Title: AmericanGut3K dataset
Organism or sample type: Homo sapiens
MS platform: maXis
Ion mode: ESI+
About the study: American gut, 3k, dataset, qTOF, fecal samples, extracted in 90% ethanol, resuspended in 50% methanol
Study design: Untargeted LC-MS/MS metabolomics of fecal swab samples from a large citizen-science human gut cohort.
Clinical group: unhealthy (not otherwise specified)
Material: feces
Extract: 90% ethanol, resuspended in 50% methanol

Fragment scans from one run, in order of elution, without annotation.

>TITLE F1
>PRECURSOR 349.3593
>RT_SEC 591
MZ|height [%]
92.0897|2
123.0922|3
124.1011|1
137.1073|2
150.1162|1
222.9754|1
299.7975|2
309.0895|1
347.3423|54
349.3596|100

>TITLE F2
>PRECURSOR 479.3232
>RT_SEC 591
MZ|height [%]
98.9828|18
135.1186|9
171.1212|8
311.1383|12
401.7674|7
431.3521|9
432.3716|7
477.3982|13
477.4394|20
479.3241|100

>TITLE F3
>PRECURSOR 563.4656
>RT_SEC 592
MZ|height [%]
279.2317|7
282.2708|7
364.2845|8
560.3890|7
560.5267|12
561.1443|6
561.3246|28
561.3811|7
561.4911|12
563.4597|100

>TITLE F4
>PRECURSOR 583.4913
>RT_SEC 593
MZ|height [%]
109.0760|3
135.1177|2
237.2239|3
561.4356|2
565.5331|3
580.5456|4
581.0528|3
581.3425|3
581.4764|39
583.4905|100

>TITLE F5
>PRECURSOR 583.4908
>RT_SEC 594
MZ|height [%]
158.0791|1
255.2353|1
283.2713|1
564.5428|1
580.4279|1
580.5446|1
581.2709|1
581.3896|1
581.4750|20
583.4898|100

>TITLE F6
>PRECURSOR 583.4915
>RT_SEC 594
MZ|height [%]
311.2959|1
580.5218|1
581.2698|1
581.4770|30
583.4911|100

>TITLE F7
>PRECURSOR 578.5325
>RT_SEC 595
MZ|height [%]
117.0915|18
227.2023|100
253.2882|22
311.3342|21
369.3747|34
561.5072|74
575.4116|46
575.4612|46
576.4687|41
576.5190|39

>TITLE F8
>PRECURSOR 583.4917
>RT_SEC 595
MZ|height [%]
264.2693|1
581.4763|40
583.4921|100

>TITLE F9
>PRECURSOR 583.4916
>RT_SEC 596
MZ|height [%]
581.3798|1
581.4754|34
583.4910|100

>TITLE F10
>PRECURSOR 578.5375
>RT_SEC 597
MZ|height [%]
117.0922|36
227.2013|100
253.2878|38
311.3278|32
369.3690|46
561.5037|80
562.5078|49
575.4606|96
576.4225|37
578.5345|63

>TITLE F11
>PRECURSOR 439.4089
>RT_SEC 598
MZ|height [%]
98.9803|2
148.1161|3
285.2326|2
369.3875|2
386.6932|2
387.3868|2
437.1990|2
437.2339|9
437.3882|11
439.4035|100

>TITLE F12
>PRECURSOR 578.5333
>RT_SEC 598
MZ|height [%]
227.2024|96
253.2825|55
369.3730|85
561.5112|100
562.5063|69
575.3744|90
575.4158|57
575.4695|42
576.3892|63
576.4841|51

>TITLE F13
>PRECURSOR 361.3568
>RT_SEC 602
MZ|height [%]
123.0999|4
124.0887|3
135.0933|4
137.0897|4
150.0893|3
164.1077|3
171.0859|3
293.2903|3
359.3388|8
361.3572|100

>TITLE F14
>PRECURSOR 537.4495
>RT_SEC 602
MZ|height [%]
264.2674|12
265.2739|3
282.2815|4
284.2909|3
520.5145|12
521.5055|4
534.5055|3
535.3121|3
535.4423|3
537.4492|100

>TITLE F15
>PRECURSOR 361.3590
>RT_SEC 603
MZ|height [%]
122.0847|2
125.1033|2
150.1073|2
175.1105|3
178.1468|2
293.3386|2
345.3226|2
346.3407|3
359.3431|25
361.3571|100

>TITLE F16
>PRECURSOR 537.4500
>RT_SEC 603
MZ|height [%]
101.0692|4
130.0647|2
252.2675|1
256.2596|2
264.2675|11
341.2361|1
520.5105|5
534.5344|3
535.4355|2
537.4501|100

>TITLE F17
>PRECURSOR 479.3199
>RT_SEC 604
MZ|height [%]
98.9812|14
109.0710|10
124.9376|13
205.1689|9
311.1365|7
431.3824|7
476.5171|11
477.3847|7
477.4402|25
479.3250|100

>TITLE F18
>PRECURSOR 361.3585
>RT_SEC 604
MZ|height [%]
123.0900|12
149.1028|5
151.1274|3
213.2197|4
223.1798|3
273.2499|4
296.0566|4
338.1338|3
359.3453|12
361.3575|100

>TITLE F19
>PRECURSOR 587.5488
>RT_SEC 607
MZ|height [%]
292.3026|11
420.1812|8
572.5358|5
584.4093|5
584.4813|9
584.5571|10
585.4854|22
585.5712|8
586.0482|5
587.5472|100

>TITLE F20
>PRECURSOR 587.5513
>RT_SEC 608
MZ|height [%]
158.0794|9
227.1964|7
283.2693|6
440.4289|6
519.4131|7
527.4240|6
584.4909|9
584.5587|10
585.4947|14
587.5536|100

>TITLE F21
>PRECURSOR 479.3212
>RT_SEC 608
MZ|height [%]
83.0870|6
98.9843|28
221.1574|5
311.2791|6
363.1969|6
421.1769|6
440.4010|5
476.4412|6
477.4434|25
479.3257|100

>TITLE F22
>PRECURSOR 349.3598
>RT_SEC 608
MZ|height [%]
123.0884|4
137.1090|2
183.0143|3
193.1745|2
243.1068|2
268.0535|2
331.2079|2
343.7789|3
347.3404|20
349.3577|100

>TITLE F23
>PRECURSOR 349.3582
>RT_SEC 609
MZ|height [%]
98.0947|1
137.1109|2
193.1665|2
207.1846|1
278.9707|1
332.3077|1
344.1508|1
347.1631|1
347.3456|14
349.3579|100

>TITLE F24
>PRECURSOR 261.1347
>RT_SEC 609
MZ|height [%]
97.0374|6
123.0815|6
140.0581|6
158.9557|5
206.1202|4
220.1780|4
261.1321|100

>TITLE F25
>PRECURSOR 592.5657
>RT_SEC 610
MZ|height [%]
280.2626|34
298.2725|22
354.3437|21
572.5477|16
573.5495|24
574.5562|27
589.3877|25
589.5541|24
590.4839|21
592.5683|100

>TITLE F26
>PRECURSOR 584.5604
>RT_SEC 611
MZ|height [%]
252.2701|27
264.2695|68
282.2742|25
292.2980|21
300.2926|27
325.3152|17
564.5357|100
565.5474|26
582.8726|17
584.5630|59

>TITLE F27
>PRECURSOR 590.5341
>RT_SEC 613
MZ|height [%]
139.0965|13
213.2155|15
227.1984|100
228.2072|40
255.2368|34
273.1743|18
285.2639|17
573.5051|18
587.5572|70
588.5535|36

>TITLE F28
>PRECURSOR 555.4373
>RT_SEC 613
MZ|height [%]
270.2379|16
273.1810|21
278.2800|20
311.2911|14
327.2292|36
534.5145|23
535.5232|13
553.2968|13
553.4795|17
555.4379|100

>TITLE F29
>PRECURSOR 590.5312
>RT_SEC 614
MZ|height [%]
101.0737|12
227.2055|100
228.2013|34
241.2162|15
416.1985|13
555.4487|17
569.5730|16
587.4153|20
587.5557|73
588.5534|23

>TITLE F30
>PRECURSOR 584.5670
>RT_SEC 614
MZ|height [%]
264.2668|62
265.2655|24
282.2767|21
356.3691|17
546.5192|32
564.5347|38
566.5445|22
581.2996|14
582.4149|17
584.5688|100

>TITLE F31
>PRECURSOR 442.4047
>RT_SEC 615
MZ|height [%]
81.0691|3
87.0432|2
121.0999|2
285.2361|3
311.2519|2
424.4050|2
425.3945|3
439.4047|65
440.4066|100
442.4055|14

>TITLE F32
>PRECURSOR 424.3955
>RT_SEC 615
MZ|height [%]
95.0683|6
96.0831|9
105.0693|10
282.0534|7
282.2516|6
377.3404|6
408.3581|17
422.2021|6
422.3814|14
424.3931|100

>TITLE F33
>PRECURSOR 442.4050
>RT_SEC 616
MZ|height [%]
311.2483|2
312.2436|2
413.3773|1
424.4031|2
425.3743|3
426.3768|1
439.4053|62
439.4729|1
440.4069|100
442.4052|30

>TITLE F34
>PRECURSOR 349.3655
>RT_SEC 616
MZ|height [%]
103.0910|14
137.1089|11
151.1461|11
179.1555|14
277.2616|15
314.2070|11
319.8051|13
347.1664|24
347.3064|12
347.3396|100

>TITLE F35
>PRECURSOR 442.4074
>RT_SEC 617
MZ|height [%]
87.0419|3
285.2317|3
311.2566|4
423.3723|3
424.4125|3
425.3821|3
439.4033|55
439.4732|3
440.4078|100
442.4054|28

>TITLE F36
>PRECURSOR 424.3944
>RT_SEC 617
MZ|height [%]
90.9767|10
94.0660|34
239.1424|7
268.1961|8
296.3358|9
348.3630|8
363.1632|9
408.3592|8
422.3766|9
424.3927|100

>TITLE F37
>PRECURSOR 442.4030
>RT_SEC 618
MZ|height [%]
87.1017|4
123.1108|3
159.1155|8
161.1379|3
205.1982|4
256.2076|3
439.4061|72
440.4073|100
440.4696|4
442.4067|51

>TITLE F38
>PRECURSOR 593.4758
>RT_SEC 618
MZ|height [%]
292.3003|7
310.3044|7
391.3029|5
532.7031|5
555.4335|14
591.3860|6
591.4174|7
591.4916|5
591.5638|12
593.4760|100

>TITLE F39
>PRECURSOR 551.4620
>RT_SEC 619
MZ|height [%]
250.2491|18
264.2652|18
268.2617|7
278.2829|6
327.2287|4
516.5171|12
517.5121|4
534.5271|57
535.5317|16
551.4666|100

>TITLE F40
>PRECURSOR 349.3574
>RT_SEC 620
MZ|height [%]
121.0771|2
124.0949|2
124.1086|1
165.1228|2
184.1061|2
235.2224|2
347.1701|2
347.3417|14
347.4049|2
349.3584|100

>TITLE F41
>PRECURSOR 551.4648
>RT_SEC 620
MZ|height [%]
250.2545|7
264.2657|6
273.1859|1
278.2843|3
292.3051|1
352.3663|1
516.5156|3
534.5275|15
535.5256|7
551.4640|100

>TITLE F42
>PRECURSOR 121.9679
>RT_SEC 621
MZ|height [%]
103.9502|5
121.9660|100

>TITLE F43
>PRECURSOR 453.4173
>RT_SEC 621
MZ|height [%]
89.0570|9
121.1023|8
172.0107|7
239.1604|9
283.2556|8
372.9648|8
450.7462|10
451.3678|9
451.4130|30
453.4208|100

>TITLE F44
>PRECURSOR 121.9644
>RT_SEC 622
MZ|height [%]
121.9662|100
122.0690|8
122.0970|32

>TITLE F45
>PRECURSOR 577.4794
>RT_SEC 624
MZ|height [%]
227.1976|9
361.3431|9
441.4299|10
560.5546|10
561.5308|9
574.3758|16
574.5073|11
575.3610|18
575.4052|23
577.4827|100

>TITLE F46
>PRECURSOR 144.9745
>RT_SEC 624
MZ|height [%]
121.9654|100
122.9646|2
123.9637|1
131.9601|20
135.9868|1

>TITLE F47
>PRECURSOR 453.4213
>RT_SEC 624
MZ|height [%]
157.1223|12
165.1484|10
187.0314|21
193.9176|10
203.1744|10
450.7609|8
451.3634|10
451.4052|34
451.4260|36
453.4187|100

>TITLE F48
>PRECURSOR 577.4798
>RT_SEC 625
MZ|height [%]
137.0807|6
189.1227|8
278.2966|11
301.2094|6
325.2303|5
574.5308|7
575.3776|21
575.4188|39
575.4681|7
577.4753|100

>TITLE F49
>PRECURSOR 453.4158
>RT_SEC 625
MZ|height [%]
99.0811|9
106.0736|10
156.0718|10
187.0384|16
355.3226|10
375.1666|9
450.4227|10
451.2142|25
451.4067|52
453.4162|100

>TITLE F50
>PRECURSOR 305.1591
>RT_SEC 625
MZ|height [%]
159.7987|5
168.0361|11
179.1414|6
212.2415|10
213.2477|7
231.0765|5
303.1428|5
303.3041|6
305.1556|100

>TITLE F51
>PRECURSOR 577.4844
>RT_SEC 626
MZ|height [%]
87.0436|14
119.0882|9
278.2768|15
473.3664|11
560.5335|20
574.3618|27
575.3020|10
575.4114|47
575.4640|24
577.4759|100

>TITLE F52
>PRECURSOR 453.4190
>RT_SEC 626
MZ|height [%]
125.1350|8
187.0380|25
188.0408|9
190.1527|11
200.0856|7
224.1360|8
237.0134|8
387.3809|9
451.4085|52
453.4196|100

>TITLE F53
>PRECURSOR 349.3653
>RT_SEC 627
MZ|height [%]
147.0169|26
151.0976|18
195.0722|20
221.2016|22
260.0008|22
303.2780|19
308.3340|31
333.3332|23
347.1667|28
347.3409|100

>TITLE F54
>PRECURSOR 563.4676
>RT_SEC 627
MZ|height [%]
312.8101|7
341.3099|8
515.3106|10
515.3426|12
560.3839|17
560.4955|14
561.3199|100
561.3920|31
561.4785|14
563.4661|50

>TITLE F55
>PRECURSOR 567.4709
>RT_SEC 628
MZ|height [%]
298.2749|12
341.3080|15
365.3157|8
498.9854|8
564.5562|18
565.3798|14
565.4883|13
565.5541|9
565.6097|11
567.4737|100

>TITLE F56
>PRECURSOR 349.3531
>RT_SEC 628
MZ|height [%]
123.0917|3
124.1015|1
268.0654|2
291.2770|2
309.0929|2
346.9854|2
347.1783|1
347.3346|7
347.3727|2
349.3578|100

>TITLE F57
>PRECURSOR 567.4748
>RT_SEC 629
MZ|height [%]
157.1241|6
158.0984|7
177.1158|6
312.3178|8
327.3418|7
565.2994|7
565.3257|6
565.4224|6
565.4774|16
567.4753|100

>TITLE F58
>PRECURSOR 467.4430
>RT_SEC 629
MZ|height [%]
83.0581|7
113.1334|7
135.1217|6
249.1341|8
311.2531|7
341.3326|7
464.4284|9
465.2829|7
465.4262|100
465.5239|6

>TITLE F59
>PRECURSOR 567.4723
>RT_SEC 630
MZ|height [%]
121.1004|4
184.0761|5
265.2471|4
281.2933|4
282.2679|6
310.3073|9
534.3539|4
564.0193|4
565.4779|17
567.4736|100

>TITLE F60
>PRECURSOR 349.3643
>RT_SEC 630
MZ|height [%]
123.0933|1
137.1008|1
230.0159|1
246.1381|1
277.2684|1
308.3328|2
347.1119|1
347.1639|3
347.3441|5
349.3595|100
